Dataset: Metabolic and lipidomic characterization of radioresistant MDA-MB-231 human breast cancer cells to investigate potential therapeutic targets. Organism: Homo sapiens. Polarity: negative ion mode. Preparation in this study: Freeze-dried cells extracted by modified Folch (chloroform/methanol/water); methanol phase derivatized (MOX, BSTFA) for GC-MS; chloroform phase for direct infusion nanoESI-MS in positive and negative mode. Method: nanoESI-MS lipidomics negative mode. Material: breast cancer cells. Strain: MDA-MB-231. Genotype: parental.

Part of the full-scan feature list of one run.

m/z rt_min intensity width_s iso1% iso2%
640.0 1.25 3.4e3 7 - -
618.1 1.25 3.1e3 6 - -
598.1 1.25 2.9e3 10 - -
807.5 1.25 5.9e3 8 - -
761.3 1.25 5.2e3 7 - -
836.7 1.25 4.0e3 4 - -
806.3 1.25 3.1e3 5 - -
831.5 1.25 3.1e3 6 - -
1014.6 1.25 2.6e3 9 - -
568.3 1.25 5.9e3 6 54 -
592.2 1.25 4.8e3 3 59 -
809.0 1.25 4.5e3 16 - -
819.5 1.25 3.3e3 8 53 -
783.6 1.25 3.2e3 2 - -
600.1 1.25 3.0e3 4 - -
913.6 1.25 2.5e3 4 - -
1062.3 1.25 2.5e3 9 - -
598.6 1.25 2.4e3 3 - -
1059.7 1.25 2.3e3 2 - -
1040.5 1.25 3.2e3 7 - -
812.2 1.25 3.0e3 4 - -
1069.5 1.25 2.4e3 7 - -
590.3 1.25 4.3e3 9 - -
774.6 1.25 3.1e3 4 - -
579.8 1.25 2.7e3 2 - -
638.5 1.25 2.3e3 1 - -
510.3 1.26 3.7e3 9 - -
749.6 1.26 2.9e3 8 - -
567.3 1.26 4.7e3 10 - -
750.6 1.26 3.7e3 7 - -
552.4 1.26 3.2e3 4 - -
722.6 1.26 2.4e3 4 - -
620.1 1.26 2.4e3 4 - -
835.6 1.26 5.9e3 4 - -
618.1 1.26 3.7e3 6 - -
617.3 1.26 3.2e3 2 - -
861.7 1.26 3.1e3 3 - -
626.2 1.26 2.5e3 10 65 -
718.6 1.26 4.7e3 3 40 -
580.2 1.26 4.1e3 7 - -
534.2 1.26 3.9e3 6 - -
579.2 1.26 2.3e3 3 - -
559.3 1.26 6.1e3 2 - -
596.2 1.26 5.5e3 5 54 -
556.7 1.26 3.5e3 1 - -
776.6 1.26 3.1e3 6 - -
1065.0 1.26 3.0e3 2 - -
838.5 1.26 2.9e3 6 - -
811.3 1.26 2.5e3 3 - -
484.3 1.26 2.3e3 5 - -
784.1 1.27 3.9e3 7 - -
762.4 1.27 3.9e3 11 - -
507.1 1.27 3.0e3 3 - -
777.6 1.27 2.8e3 3 - -
634.2 1.27 2.7e3 6 - -
821.5 1.27 2.6e3 2 - -
569.3 1.27 2.5e3 3 - -
888.6 1.27 4.6e3 4 72 -
721.5 1.27 3.2e3 2 - -
615.2 1.27 3.1e3 3 - -
598.3 1.27 2.9e3 11 - -
812.6 1.27 2.8e3 3 76 -
533.1 1.27 2.8e3 7 - -
1066.4 1.27 2.8e3 10 - -
557.2 1.27 4.7e3 6 - -
613.0 1.27 4.5e3 9 - -
836.6 1.27 4.1e3 3 - -
864.6 1.27 4.0e3 5 - -
732.2 1.27 2.6e3 4 - -
635.0 1.27 2.3e3 6 - -
1066.1 1.27 2.3e3 3 - -
616.1 1.27 5.8e3 8 - -
760.9 1.27 5.8e3 2 - -
610.3 1.27 5.8e3 13 - -
784.8 1.27 3.9e3 5 - -
718.8 1.27 3.8e3 1 - -
805.7 1.27 3.3e3 3 - -
1060.9 1.27 2.9e3 9 - -
733.5 1.27 2.5e3 4 - -
622.2 1.27 2.4e3 7 - -
757.3 1.27 2.3e3 3 - -
830.5 1.27 2.3e3 5 - -
537.8 1.28 5.3e3 5 - -
560.3 1.28 4.3e3 4 - -
805.6 1.28 4.0e3 8 - -
557.7 1.28 3.1e3 4 - -
630.4 1.28 2.8e3 5 - -
595.8 1.28 2.6e3 1 - -
620.3 1.28 2.4e3 7 - -
814.4 1.28 2.4e3 6 - -
886.7 1.28 5.2e3 1 - -
759.1 1.28 3.8e3 7 - -
540.1 1.28 3.3e3 8 - -
757.6 1.28 2.7e3 5 - -
748.6 1.28 4.5e3 6 - -
595.5 1.28 4.3e3 2 - -
805.2 1.28 2.7e3 2 - -
548.9 1.28 2.5e3 2 - -
647.1 1.28 2.3e3 7 - -
835.7 1.28 6.1e3 6 - -
